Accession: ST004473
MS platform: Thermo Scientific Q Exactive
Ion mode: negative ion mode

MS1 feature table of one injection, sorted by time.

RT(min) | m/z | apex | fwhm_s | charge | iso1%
17.37 | 365.964 | 1.9e5 | 10 | - | -
17.37 | 699.502 | 1.8e5 | 6 | - | -
17.37 | 624.484 | 9.4e4 | 3 | - | -
17.37 | 574.555 | 9.2e4 | 5 | - | -
17.38 | 857.446 | 2.4e5 | 9 | - | -
17.38 | 968.967 | 2.3e5 | 7 | - | -
17.38 | 124.002 | 2.2e5 | 17 | - | -
17.38 | 828.989 | 2.1e5 | 7 | - | -
17.38 | 660.454 | 2.1e5 | 4 | - | -
17.38 | 551.444 | 2.0e5 | 13 | - | -
17.38 | 140.979 | 9.2e4 | 5 | - | -
17.39 | 886.466 | 3.9e5 | 14 | 2 | 74
17.39 | 292.003 | 1.8e5 | 13 | - | -
17.40 | 505.473 | 4.1e5 | 11 | - | -
17.40 | 587.977 | 3.5e5 | 17 | - | -
17.40 | 550.618 | 2.7e5 | 13 | - | -
17.40 | 823.957 | 2.6e5 | 3 | - | -
17.40 | 677.495 | 2.5e5 | 7 | - | -
17.40 | 82.003 | 2.2e5 | 10 | - | -
17.40 | 617.500 | 2.1e5 | 4 | - | -
17.40 | 827.924 | 2.0e5 | 6 | - | -
17.40 | 905.987 | 1.9e5 | 4 | - | -
17.40 | 636.043 | 9.8e4 | 4 | - | -
17.40 | 554.016 | 3.7e5 | 15 | - | -
17.40 | 741.956 | 3.5e5 | 10 | 2 | 50
17.40 | 833.986 | 3.2e5 | 10 | - | -
17.40 | 428.014 | 3.1e5 | 19 | - | -
17.40 | 621.998 | 1.7e5 | 4 | - | -
17.41 | 412.992 | 4.1e5 | 26 | - | -
17.41 | 891.026 | 3.8e5 | 10 | - | -
17.41 | 756.041 | 3.1e5 | 7 | - | -
17.41 | 644.974 | 2.7e5 | 15 | - | -
17.41 | 427.300 | 1.6e5 | 20 | - | -
17.42 | 636.494 | 3.8e5 | 11 | - | -
17.42 | 563.013 | 3.7e5 | 7 | - | -
17.42 | 809.523 | 3.3e5 | 5 | - | -
17.42 | 619.020 | 3.2e5 | 11 | - | -
17.42 | 603.973 | 3.1e5 | 7 | - | -
17.42 | 562.971 | 2.7e5 | 5 | - | -
17.42 | 979.949 | 2.4e5 | 5 | - | -
17.42 | 410.004 | 2.4e5 | 10 | - | -
17.42 | 595.992 | 2.0e5 | 6 | - | -
17.42 | 811.949 | 1.9e5 | 4 | - | -
17.42 | 881.972 | 1.9e5 | 7 | - | -
17.42 | 546.962 | 1.6e5 | 6 | - | -
17.43 | 224.015 | 4.1e5 | 33 | - | -
17.43 | 468.709 | 4.1e5 | 15 | - | -
17.43 | 915.486 | 3.9e5 | 8 | - | -
17.43 | 180.933 | 2.9e5 | 22 | - | -
17.43 | 98.975 | 2.8e5 | 25 | - | -
17.43 | 932.027 | 2.8e5 | 3 | 2 | 78
17.43 | 550.623 | 2.4e5 | 10 | - | -
17.43 | 504.996 | 2.2e5 | 4 | - | -
17.43 | 864.961 | 2.0e5 | 5 | - | -
17.43 | 689.976 | 1.9e5 | 4 | - | -
17.43 | 495.006 | 1.7e5 | 17 | - | -
17.43 | 307.998 | 9.4e4 | 7 | - | -
17.44 | 664.985 | 3.9e5 | 3 | - | -
17.44 | 628.979 | 3.6e5 | 6 | - | -
17.44 | 344.811 | 3.5e5 | 22 | - | -
17.44 | 944.508 | 3.2e5 | 5 | - | -
17.44 | 692.974 | 3.1e5 | 6 | - | -
17.44 | 594.961 | 3.0e5 | 8 | - | -
17.44 | 730.477 | 2.9e5 | 3 | - | -
17.44 | 897.497 | 2.1e5 | 15 | - | -
17.44 | 997.487 | 1.9e5 | 4 | - | -
17.44 | 404.998 | 1.0e5 | 10 | - | -
17.44 | 568.986 | 9.8e4 | 3 | - | -
17.44 | 893.952 | 8.2e4 | 5 | - | -
17.45 | 815.943 | 4.1e5 | 9 | 2 | 50
17.45 | 551.976 | 3.6e5 | 3 | - | -
17.45 | 640.457 | 3.5e5 | 6 | 2 | 50
17.45 | 645.518 | 3.5e5 | 10 | - | -
17.45 | 903.506 | 3.5e5 | 8 | - | -
17.45 | 599.958 | 3.4e5 | 13 | - | -
17.45 | 566.470 | 3.2e5 | 5 | - | -
17.45 | 560.978 | 2.8e5 | 7 | - | -
17.45 | 717.966 | 2.7e5 | 7 | - | -
17.45 | 99.038 | 2.6e5 | 17 | - | -
17.45 | 374.006 | 2.2e5 | 4 | - | -
17.45 | 510.016 | 1.7e5 | 10 | - | -
17.45 | 727.962 | 1.5e5 | 5 | - | -
17.46 | 141.038 | 3.8e5 | 4 | - | -
17.46 | 623.983 | 3.8e5 | 4 | - | -
17.46 | 898.446 | 3.7e5 | 4 | - | -
17.46 | 140.994 | 3.6e5 | 3 | - | -
17.46 | 700.955 | 3.5e5 | 9 | - | -
17.46 | 942.998 | 3.4e5 | 3 | - | -
17.46 | 345.221 | 3.4e5 | 19 | - | -
17.46 | 792.985 | 3.2e5 | 10 | - | -
17.46 | 344.814 | 2.8e5 | 13 | - | -
17.46 | 551.448 | 2.8e5 | 6 | - | -
17.46 | 141.042 | 2.5e5 | 9 | - | -
17.46 | 82.003 | 2.3e5 | 3 | - | -
17.46 | 140.988 | 1.9e5 | 7 | - | -
17.46 | 430.984 | 1.8e5 | 2 | - | -
17.46 | 307.003 | 1.7e5 | 6 | - | -
17.46 | 411.253 | 1.6e5 | 26 | - | -
17.47 | 582.981 | 3.6e5 | 23 | - | -
17.47 | 674.980 | 3.2e5 | 3 | - | -
